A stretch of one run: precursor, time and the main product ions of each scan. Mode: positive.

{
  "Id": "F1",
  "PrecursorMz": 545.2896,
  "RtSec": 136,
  "ions": [[486.2686,100],[184.0721,44],[485.2590,28],[528.3375,24],[487.2841,23],[104.1061,20],[340.2963,14],[543.7188,12],[185.0753,9],[119.0832,7]]
}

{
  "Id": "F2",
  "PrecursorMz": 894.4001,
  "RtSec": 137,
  "ions": [[894.4014,100],[638.1600,68],[656.1661,11],[594.1669,8],[616.1753,4],[521.1426,3]]
}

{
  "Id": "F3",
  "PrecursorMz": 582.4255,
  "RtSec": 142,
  "ions": [[524.3711,100],[582.4249,13],[184.0732,11],[506.3617,9]]
}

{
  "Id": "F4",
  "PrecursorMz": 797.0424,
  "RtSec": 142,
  "ions": [[546.3541,100],[524.3718,71],[487.2807,14],[797.0445,13],[506.3628,4],[184.0736,3]]
}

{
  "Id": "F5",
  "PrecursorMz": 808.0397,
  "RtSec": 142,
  "ions": [[546.3536,100],[808.0319,30],[487.2799,17]]
}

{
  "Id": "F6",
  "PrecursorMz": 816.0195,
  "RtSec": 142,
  "ions": [[562.3261,100],[816.0202,71],[546.3552,50],[487.2744,21],[104.1075,16],[503.2324,7],[563.3278,5],[547.3856,3],[526.3750,3],[503.2552,3]]
}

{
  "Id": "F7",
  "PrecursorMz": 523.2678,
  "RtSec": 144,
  "ions": [[523.2725,100],[184.0745,58],[506.3636,34],[505.3523,17],[185.0771,11],[59.0624,9],[104.1069,8],[327.2033,4],[447.2832,4],[331.1466,4]]
}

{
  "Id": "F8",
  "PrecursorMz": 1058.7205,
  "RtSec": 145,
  "ions": [[1047.7391,100],[1058.7249,98],[524.3723,19],[546.3537,10],[1048.7395,8]]
}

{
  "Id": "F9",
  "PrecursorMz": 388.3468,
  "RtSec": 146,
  "ions": [[371.3174,100],[129.0547,50],[259.1917,21],[111.0443,15],[241.1801,14],[147.0659,12],[388.3422,11],[101.0604,8],[371.2370,6],[328.2300,4]]
}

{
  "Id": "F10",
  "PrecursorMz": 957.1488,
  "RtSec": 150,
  "ions": [[617.1780,100],[616.1747,62],[675.2314,30],[674.2300,16],[957.1437,14],[546.3484,8],[659.2794,4]]
}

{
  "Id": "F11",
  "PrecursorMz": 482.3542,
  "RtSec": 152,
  "ions": [[341.3062,100],[464.3157,37],[421.2748,8],[310.3101,8]]
}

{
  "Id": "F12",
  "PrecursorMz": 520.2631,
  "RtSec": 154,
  "ions": [[503.2326,100],[377.0917,80],[520.2634,41],[433.1531,29],[321.0284,28],[184.0728,20],[502.3281,5],[459.2137,4],[147.0206,4]]
}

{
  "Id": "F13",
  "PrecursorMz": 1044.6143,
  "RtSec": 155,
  "ions": [[637.3070,100],[654.3343,52],[1044.6129,29],[391.2831,8],[581.2439,8],[408.3674,7],[391.3422,4]]
}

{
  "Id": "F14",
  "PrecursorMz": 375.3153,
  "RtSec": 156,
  "ions": [[357.3026,100],[375.3130,40],[315.2310,18],[293.2415,5],[101.0607,4],[71.0532,4],[119.0701,3]]
}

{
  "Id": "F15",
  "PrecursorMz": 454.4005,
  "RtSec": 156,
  "ions": [[413.2671,100],[454.3998,48],[437.3763,22],[240.1526,16],[241.1553,14],[239.1496,9],[89.0603,4],[133.0881,4]]
}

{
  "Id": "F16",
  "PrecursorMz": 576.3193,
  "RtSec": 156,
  "ions": [[531.2771,100],[119.0863,26],[263.1287,10],[397.2058,9],[184.0732,7],[411.1797,6],[133.0657,5],[243.1082,3]]
}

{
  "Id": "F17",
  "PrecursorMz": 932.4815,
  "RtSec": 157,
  "ions": [[637.3084,100],[654.3358,54],[932.4923,18],[581.2472,8]]
}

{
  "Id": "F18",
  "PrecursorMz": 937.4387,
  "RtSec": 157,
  "ions": [[937.4425,100],[659.2902,98],[301.1425,40],[637.3073,4]]
}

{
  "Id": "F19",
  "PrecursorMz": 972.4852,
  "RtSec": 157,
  "ions": [[637.3074,100],[654.3341,45],[972.4845,34],[581.2452,13],[638.3118,10]]
}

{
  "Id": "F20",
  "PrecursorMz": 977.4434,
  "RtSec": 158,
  "ions": [[977.4415,100],[659.2911,92],[660.2934,7]]
}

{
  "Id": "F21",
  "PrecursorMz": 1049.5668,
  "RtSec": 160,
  "ions": [[1049.5691,100],[413.2672,44],[659.2877,41],[413.3231,29]]
}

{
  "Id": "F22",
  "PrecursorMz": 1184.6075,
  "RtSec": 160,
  "ions": [[531.2747,100],[1184.6028,46],[548.3013,13],[637.3058,10],[397.2004,6],[654.3319,5],[411.1809,3]]
}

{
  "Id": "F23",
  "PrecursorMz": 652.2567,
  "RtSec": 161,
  "ions": [[635.2935,100],[184.0734,24],[579.2418,3]]
}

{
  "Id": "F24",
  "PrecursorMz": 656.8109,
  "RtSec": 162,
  "ions": [[637.3069,100],[639.3128,97],[656.8096,37],[583.2495,34],[581.2448,30],[654.3292,19],[640.3150,16],[582.2465,9],[525.1807,7],[527.1880,7]]
}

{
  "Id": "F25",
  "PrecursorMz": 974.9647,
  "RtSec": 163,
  "ions": [[974.9606,100],[637.3047,95],[659.2874,64],[654.3322,23],[581.2468,10],[638.3058,10],[639.3105,6],[966.4499,5],[660.2817,5]]
}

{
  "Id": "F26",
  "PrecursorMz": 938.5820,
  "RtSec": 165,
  "ions": [[531.2756,100],[548.3025,13],[938.5798,12],[660.2932,11],[659.2893,6],[397.2023,6],[301.1405,5],[119.0854,3],[411.1795,3]]
}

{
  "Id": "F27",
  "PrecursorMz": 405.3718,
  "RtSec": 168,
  "ions": [[59.0628,100],[301.1460,24],[345.2628,21],[388.3318,17],[387.3293,15],[323.2171,12],[370.3065,9],[293.1370,8],[388.2095,7],[370.2549,7]]
}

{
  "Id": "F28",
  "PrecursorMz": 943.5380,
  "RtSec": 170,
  "ions": [[553.2564,100],[943.5306,45],[413.2677,12]]
}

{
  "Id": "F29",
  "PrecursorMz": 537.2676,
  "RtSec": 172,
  "ions": [[477.2537,100],[537.2729,76],[481.1576,49],[403.2170,19],[211.0185,13],[229.0275,7],[281.0512,5],[213.0081,5],[282.0537,5],[379.2767,3]]
}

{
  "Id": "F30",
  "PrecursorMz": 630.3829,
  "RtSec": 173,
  "ions": [[630.3813,100],[531.2747,39],[100.1117,11],[119.0869,9],[397.1882,3],[411.1781,2],[397.2101,2],[263.1251,2]]
}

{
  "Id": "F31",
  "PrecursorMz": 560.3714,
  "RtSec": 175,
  "ions": [[560.3642,100],[501.2985,26],[355.3186,2],[543.4147,2],[104.1090,1],[146.9852,1]]
}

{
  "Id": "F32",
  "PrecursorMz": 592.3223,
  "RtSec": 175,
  "ions": [[433.1541,100],[377.0890,41],[557.4670,31],[575.4799,22],[575.2796,21],[314.3309,18],[575.4454,17],[313.3216,13],[575.3198,11],[539.4393,11]]
}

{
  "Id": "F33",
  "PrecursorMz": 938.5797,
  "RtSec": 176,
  "ions": [[531.2749,100],[938.5775,19],[548.3000,11],[391.2843,5],[397.1998,4]]
}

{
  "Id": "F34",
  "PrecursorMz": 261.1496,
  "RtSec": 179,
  "ions": [[98.9746,100],[226.1783,43],[159.9976,40],[140.0019,32],[158.9944,21],[201.0113,15],[141.0083,13],[159.0851,13],[220.0867,12],[99.9754,11]]
}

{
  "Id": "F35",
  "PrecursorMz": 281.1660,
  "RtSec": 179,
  "ions": [[151.0280,100],[150.0263,86],[149.0228,57],[281.1654,30],[207.0918,20],[206.0900,9],[205.0859,4],[123.0344,3],[121.0272,3]]
}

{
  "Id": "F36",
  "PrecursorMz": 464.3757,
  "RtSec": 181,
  "ions": [[464.3742,100],[74.0983,56],[429.0869,11],[429.3218,10],[447.0950,6],[223.0642,5],[207.0277,4],[341.0087,4],[447.2666,3],[429.3376,3]]
}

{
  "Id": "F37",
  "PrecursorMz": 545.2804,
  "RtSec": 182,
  "ions": [[435.1702,100],[545.2782,54],[229.0026,32],[183.0415,13],[379.1071,10],[165.0313,3]]
}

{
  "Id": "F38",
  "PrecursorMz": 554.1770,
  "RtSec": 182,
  "ions": [[371.1021,100],[355.0690,61],[554.1753,24],[223.0628,22],[281.0515,18],[266.9990,14],[537.1580,9],[207.0321,6],[519.1381,5],[297.0800,5]]
}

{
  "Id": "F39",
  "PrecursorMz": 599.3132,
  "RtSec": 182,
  "ions": [[531.2692,100],[397.2105,32],[531.2947,31],[413.2673,29],[119.0838,27],[69.0452,25],[582.4658,19],[567.4103,13],[59.0618,12],[133.0655,10]]
}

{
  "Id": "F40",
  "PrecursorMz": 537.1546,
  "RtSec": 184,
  "ions": [[537.1599,100],[520.1411,56],[477.2700,53],[371.1068,43],[266.9974,36],[504.1169,34],[416.0374,32],[282.0536,28],[259.1491,27],[281.0508,25]]
}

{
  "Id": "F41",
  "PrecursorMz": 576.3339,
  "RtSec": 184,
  "ions": [[531.2753,100],[576.3347,87],[119.0847,27],[397.2049,14],[263.1275,10],[279.1591,9],[280.1621,8],[411.1799,8],[133.0646,6],[205.0878,5]]
}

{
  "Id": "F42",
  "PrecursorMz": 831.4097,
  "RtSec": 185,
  "ions": [[553.2552,100],[831.4095,33],[301.1422,16],[813.5530,3]]
}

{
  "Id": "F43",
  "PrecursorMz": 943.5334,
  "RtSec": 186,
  "ions": [[553.2560,100],[943.5369,70],[413.2654,47]]
}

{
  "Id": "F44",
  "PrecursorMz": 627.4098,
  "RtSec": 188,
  "ions": [[219.1749,100],[413.2689,16],[59.0629,12],[301.1488,11],[610.4183,10],[505.1852,8],[301.1368,8],[413.2462,8],[348.9905,7],[237.1196,7]]
}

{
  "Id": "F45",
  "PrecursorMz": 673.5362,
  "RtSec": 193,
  "ions": [[329.2429,100],[673.5349,67],[367.2820,20],[389.2626,6]]
}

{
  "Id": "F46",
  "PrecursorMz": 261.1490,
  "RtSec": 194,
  "ions": [[159.9994,100],[98.9749,99],[197.0847,40],[160.0194,36],[99.9836,22],[158.9932,14],[226.1432,11],[79.0528,6]]
}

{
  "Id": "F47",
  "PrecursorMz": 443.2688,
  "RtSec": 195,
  "ions": [[443.2622,100],[323.2266,58],[309.2095,48],[383.2471,24],[341.2332,3]]
}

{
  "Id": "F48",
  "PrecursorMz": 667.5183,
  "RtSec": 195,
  "ions": [[667.5198,100],[607.4983,16],[323.2264,16],[309.2096,15],[383.2495,5],[327.2204,1],[341.2341,1],[625.5131,1],[665.4146,1],[301.1387,1]]
}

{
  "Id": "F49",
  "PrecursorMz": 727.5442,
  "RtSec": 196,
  "ions": [[667.5201,100],[443.2667,26],[727.5338,19],[309.2105,11],[383.2516,7],[607.4995,4],[323.2268,4]]
}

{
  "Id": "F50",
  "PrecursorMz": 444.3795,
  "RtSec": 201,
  "ions": [[444.3810,100],[59.0628,48],[324.2340,29],[427.3833,15],[185.1155,10],[323.2213,9],[384.2541,7],[427.3219,6],[310.2162,5],[427.2645,5]]
}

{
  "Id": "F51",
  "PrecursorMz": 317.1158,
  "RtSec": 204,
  "ions": [[317.1167,100],[256.9609,13],[300.1376,9],[233.1880,7],[196.9432,4],[128.9495,3],[210.9942,3],[124.1124,2],[275.1295,2],[59.0662,2]]
}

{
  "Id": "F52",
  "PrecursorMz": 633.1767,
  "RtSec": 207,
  "ions": [[616.1786,100],[633.1799,54],[571.1785,18],[498.1562,9],[219.1753,9],[555.1493,5],[615.1858,4],[557.1624,4],[355.2745,3]]
}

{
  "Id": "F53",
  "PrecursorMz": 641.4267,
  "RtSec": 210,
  "ions": [[219.1744,100],[641.4175,70],[111.0914,10],[581.2679,8],[301.1524,7],[413.2812,7],[363.2461,7],[301.1378,6],[458.4048,6],[582.3855,4]]
}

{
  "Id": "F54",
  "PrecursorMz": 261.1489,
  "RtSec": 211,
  "ions": [[158.9942,100],[98.9751,86],[227.1873,60],[139.9987,38],[226.1843,32],[99.9843,24],[222.9030,24],[160.0325,20],[142.0864,19],[222.7924,16]]
}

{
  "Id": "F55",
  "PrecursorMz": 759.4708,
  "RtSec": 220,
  "ions": [[759.4672,100],[219.1724,38],[524.2761,34],[468.2151,9],[630.3215,7],[217.1586,6],[686.3770,6],[742.4388,6],[306.1085,4],[220.0953,2]]
}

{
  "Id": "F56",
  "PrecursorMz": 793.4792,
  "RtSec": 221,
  "ions": [[793.4784,100],[219.1739,64],[759.4692,22],[524.2740,18],[322.1028,11],[304.0920,11],[163.1118,8],[742.4401,7],[646.3245,7],[484.2040,6]]
}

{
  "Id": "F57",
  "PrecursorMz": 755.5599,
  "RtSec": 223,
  "ions": [[480.2787,100],[755.5588,62],[498.2889,56],[738.5360,44],[462.2664,31],[355.2641,6],[337.2531,6],[126.0204,4]]
}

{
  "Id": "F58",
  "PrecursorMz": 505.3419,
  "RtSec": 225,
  "ions": [[505.3391,100],[59.0629,14],[496.8753,7],[149.0226,4],[392.2791,3],[133.0634,3],[488.2826,3],[221.1420,3],[391.2715,2],[150.0271,2]]
}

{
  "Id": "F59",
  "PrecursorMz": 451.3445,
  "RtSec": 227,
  "ions": [[451.3436,100],[59.0624,31],[173.0817,12],[60.0654,11],[301.1506,6],[102.1269,4],[392.2861,4],[102.1339,3],[434.4111,2],[433.4085,2]]
}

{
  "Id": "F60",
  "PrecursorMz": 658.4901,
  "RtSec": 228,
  "ions": [[658.4942,100],[617.1832,59],[177.0896,19],[638.1406,3],[641.4747,3],[594.1660,3],[616.1763,3],[133.0715,2],[616.2258,2],[616.1477,2]]
}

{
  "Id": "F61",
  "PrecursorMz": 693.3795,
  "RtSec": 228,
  "ions": [[415.2719,100],[414.2666,83],[413.2653,52],[301.1432,27],[633.1770,25],[302.1468,24],[303.1492,14],[59.0623,9],[652.1691,4],[429.3690,3]]
}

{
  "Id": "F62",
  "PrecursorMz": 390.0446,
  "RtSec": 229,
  "ions": [[355.2516,100],[372.3197,80],[149.0245,71],[373.3310,66],[373.2664,52],[349.0558,43],[167.0351,38],[223.1946,37],[355.3111,36],[355.2133,30]]
}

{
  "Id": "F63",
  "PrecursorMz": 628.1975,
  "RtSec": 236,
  "ions": [[371.1019,100],[355.0706,82],[628.1961,77],[445.1191,33],[223.0632,24],[341.0172,18],[281.0511,17],[266.9982,16],[429.0897,15],[593.1577,9]]
}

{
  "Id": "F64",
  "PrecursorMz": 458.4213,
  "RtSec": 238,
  "ions": [[441.3458,100],[88.1126,82],[458.4183,67],[353.3314,25],[381.3073,17],[335.3214,15],[351.3309,13],[317.3120,11],[423.3289,11],[352.3256,9]]
}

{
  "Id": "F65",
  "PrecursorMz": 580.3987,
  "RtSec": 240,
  "ions": [[184.0730,100],[302.1445,88],[301.1406,86],[563.3759,22],[562.4254,9],[119.0849,8],[563.4144,3]]
}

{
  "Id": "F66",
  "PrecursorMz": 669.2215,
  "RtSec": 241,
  "ions": [[219.1728,100],[669.2257,65],[596.3881,16],[596.3608,10],[59.0613,9],[616.1785,8],[466.2359,5],[279.0859,5],[413.2531,4],[279.1030,4]]
}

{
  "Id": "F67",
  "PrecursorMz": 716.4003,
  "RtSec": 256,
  "ions": [[716.4001,100],[699.3719,71],[614.1821,54],[565.3130,24],[119.0867,12],[672.2410,11],[565.2882,10],[563.2896,9],[681.5003,9],[431.2299,9]]
}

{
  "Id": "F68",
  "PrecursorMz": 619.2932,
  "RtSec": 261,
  "ions": [[619.2957,100],[589.2869,14],[361.1588,2],[563.2543,2],[117.0103,2],[563.2256,2],[533.2247,1],[560.1992,1],[533.2064,1],[507.1456,1]]
}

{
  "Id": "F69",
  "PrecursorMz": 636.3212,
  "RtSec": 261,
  "ions": [[619.2935,100],[636.3220,15],[589.2839,10]]
}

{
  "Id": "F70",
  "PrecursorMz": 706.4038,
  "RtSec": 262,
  "ions": [[706.4124,100],[88.1129,12],[413.2667,9],[428.2811,8],[427.2822,7],[302.1468,6],[689.5137,6],[646.1691,6],[316.1750,4],[665.3890,4]]
}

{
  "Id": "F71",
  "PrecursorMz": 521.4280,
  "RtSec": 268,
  "ions": [[521.4291,100],[59.0629,13],[504.3270,9],[503.3676,6],[503.4336,4],[184.0712,3],[131.0791,3],[419.3514,2],[301.2097,2],[243.1039,1]]
}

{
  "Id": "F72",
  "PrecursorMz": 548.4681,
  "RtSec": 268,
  "ions": [[548.4667,100],[88.1124,19],[531.2867,17],[443.3518,16],[531.2695,15],[461.3471,11],[489.2557,11],[270.3204,10],[355.0673,9],[119.0845,6]]
}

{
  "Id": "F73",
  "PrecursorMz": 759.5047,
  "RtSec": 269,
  "ions": [[759.5073,100],[219.1736,49],[742.4694,11],[177.1279,7],[184.0714,2]]
}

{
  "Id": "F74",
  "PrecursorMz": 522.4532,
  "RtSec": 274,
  "ions": [[487.3819,100],[522.4524,66],[445.3684,56],[88.1132,43],[184.0685,15],[132.1368,13],[427.3611,12],[505.3818,5],[151.0777,4],[132.1155,4]]
}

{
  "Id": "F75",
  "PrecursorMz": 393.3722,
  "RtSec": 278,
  "ions": [[149.0233,100],[150.0256,93],[151.0275,59],[393.3701,20],[281.1646,14],[109.1010,13],[167.0347,13],[169.0404,11],[280.1636,10],[168.0341,10]]
}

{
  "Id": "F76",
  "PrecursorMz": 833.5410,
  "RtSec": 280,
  "ions": [[833.5436,100],[417.1603,62],[704.3870,9],[219.1743,7],[648.3298,6],[592.2619,5],[816.5207,3],[770.5228,3],[524.2822,3],[414.2723,2]]
}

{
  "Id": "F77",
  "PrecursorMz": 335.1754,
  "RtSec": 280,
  "ions": [[335.1791,100],[271.2092,23],[279.1121,12],[283.1499,12],[243.1762,8],[277.1373,6],[215.1390,6],[256.9607,6],[256.1802,5],[159.0877,5]]
}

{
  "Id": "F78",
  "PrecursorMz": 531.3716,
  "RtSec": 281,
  "ions": [[59.0625,100],[342.3120,29],[119.0890,19],[496.4190,17],[496.3765,9]]
}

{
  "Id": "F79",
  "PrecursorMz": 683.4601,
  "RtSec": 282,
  "ions": [[623.3176,100],[622.3136,18],[567.2516,17],[511.1912,12],[510.1901,9],[566.2516,7],[621.3139,5],[509.1871,4]]
}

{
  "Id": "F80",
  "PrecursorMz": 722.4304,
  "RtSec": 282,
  "ions": [[621.3109,100],[722.4245,75],[102.1284,24],[509.1852,7],[565.2469,6]]
}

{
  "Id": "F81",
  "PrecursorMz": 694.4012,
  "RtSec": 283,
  "ions": [[694.4009,100],[579.5355,20],[74.0980,11],[621.3143,4],[692.2054,1],[509.1878,1]]
}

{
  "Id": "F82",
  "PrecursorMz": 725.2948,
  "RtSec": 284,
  "ions": [[643.2936,100],[725.2966,49],[624.3218,8],[623.3196,5],[684.2410,4]]
}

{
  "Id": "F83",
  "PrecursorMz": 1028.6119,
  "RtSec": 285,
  "ions": [[621.3123,100],[638.3383,39],[1028.6157,16],[565.2462,8],[509.1830,4]]
}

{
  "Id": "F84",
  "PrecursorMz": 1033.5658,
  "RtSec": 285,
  "ions": [[1033.5706,100],[643.2925,72],[413.2676,39]]
}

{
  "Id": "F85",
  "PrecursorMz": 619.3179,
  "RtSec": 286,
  "ions": [[560.1758,100],[559.1732,100],[619.3226,85],[601.4606,69]]
}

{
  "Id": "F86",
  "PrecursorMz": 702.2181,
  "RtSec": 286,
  "ions": [[702.2139,100],[355.0695,59],[371.1017,57],[429.0887,45],[445.1187,44],[341.0176,25],[281.0511,16],[667.1750,15],[223.0633,13],[266.9981,10]]
}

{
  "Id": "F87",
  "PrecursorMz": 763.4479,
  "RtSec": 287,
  "ions": [[143.1544,100],[763.4494,85],[703.3015,65],[143.1178,23],[643.2989,15],[721.3187,12],[621.3088,7],[616.1711,5],[704.3054,4],[616.1992,4]]
}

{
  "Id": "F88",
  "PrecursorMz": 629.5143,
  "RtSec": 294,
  "ions": [[389.2701,100],[371.2590,69],[353.2482,55],[350.3437,16],[253.1940,10],[351.3552,9],[335.2358,9],[612.4504,6],[569.2986,5],[611.5034,5]]
}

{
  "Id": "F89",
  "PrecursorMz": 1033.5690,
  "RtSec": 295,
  "ions": [[1033.5751,100],[643.2953,56],[413.2679,51]]
}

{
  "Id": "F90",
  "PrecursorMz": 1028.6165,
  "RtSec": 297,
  "ions": [[621.3127,100],[638.3382,45],[1028.6154,36],[391.2844,26],[565.2499,6]]
}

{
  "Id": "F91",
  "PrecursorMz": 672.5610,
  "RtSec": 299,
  "ions": [[672.5583,100],[371.2591,29],[389.2690,27],[353.2514,20],[432.3141,14],[335.2418,6],[253.1982,4],[414.3016,4],[655.5422,3],[271.2097,3]]
}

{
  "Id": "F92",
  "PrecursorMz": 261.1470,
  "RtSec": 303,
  "ions": [[98.9746,100],[160.0332,72],[99.9804,59],[158.9936,49],[226.1516,43],[226.1829,29],[160.0057,24],[158.0094,24],[151.0732,20],[136.1138,15]]
}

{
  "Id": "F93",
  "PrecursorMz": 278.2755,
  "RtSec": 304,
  "ions": [[149.0233,100],[205.0863,18],[121.0287,4]]
}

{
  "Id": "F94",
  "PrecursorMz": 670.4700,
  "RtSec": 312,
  "ions": [[653.4567,100],[670.4778,74],[519.3710,44],[385.2943,26],[501.3571,15],[119.0856,13],[239.2359,6],[373.3453,3]]
}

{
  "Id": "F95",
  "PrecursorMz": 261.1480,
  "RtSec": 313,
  "ions": [[158.9901,100],[98.9754,91],[201.0234,47],[141.0110,39],[139.9994,31],[220.0676,29],[125.0937,22],[169.0891,17],[160.0389,17],[133.1021,15]]
}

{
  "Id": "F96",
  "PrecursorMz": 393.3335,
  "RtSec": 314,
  "ions": [[149.0232,100],[150.0265,89],[151.0278,59],[393.3349,22],[168.0362,17],[167.0321,14],[169.0359,13],[280.1668,12],[281.1676,11],[263.1525,7]]
}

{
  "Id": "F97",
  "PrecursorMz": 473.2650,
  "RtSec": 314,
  "ions": [[473.2662,100],[417.1581,14],[59.0629,13],[414.2723,9],[301.1443,8],[195.0672,4],[147.0219,2],[173.0831,2],[456.4141,1],[456.4412,1]]
}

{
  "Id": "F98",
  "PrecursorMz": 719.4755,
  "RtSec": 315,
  "ions": [[617.1789,100],[719.4802,56],[219.1744,53],[702.4460,53],[184.0708,36],[616.1744,14],[441.3007,6],[496.2940,4],[301.1455,4],[558.1636,4]]
}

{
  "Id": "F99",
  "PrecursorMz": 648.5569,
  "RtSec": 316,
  "ions": [[391.2840,100],[373.2733,80],[355.2628,62],[648.5573,47],[337.2540,13],[631.5311,12],[319.2419,3]]
}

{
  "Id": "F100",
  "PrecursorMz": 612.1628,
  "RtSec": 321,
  "ions": [[612.1699,100],[281.0491,74],[355.0699,72],[297.0821,54],[223.0611,25],[595.1275,17],[207.0348,13],[371.1015,10],[299.0559,8],[373.0815,8]]
}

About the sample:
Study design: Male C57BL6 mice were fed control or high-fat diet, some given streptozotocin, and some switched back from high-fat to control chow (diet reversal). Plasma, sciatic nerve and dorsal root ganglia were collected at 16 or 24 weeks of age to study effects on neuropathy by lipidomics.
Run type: pooled QC
Title: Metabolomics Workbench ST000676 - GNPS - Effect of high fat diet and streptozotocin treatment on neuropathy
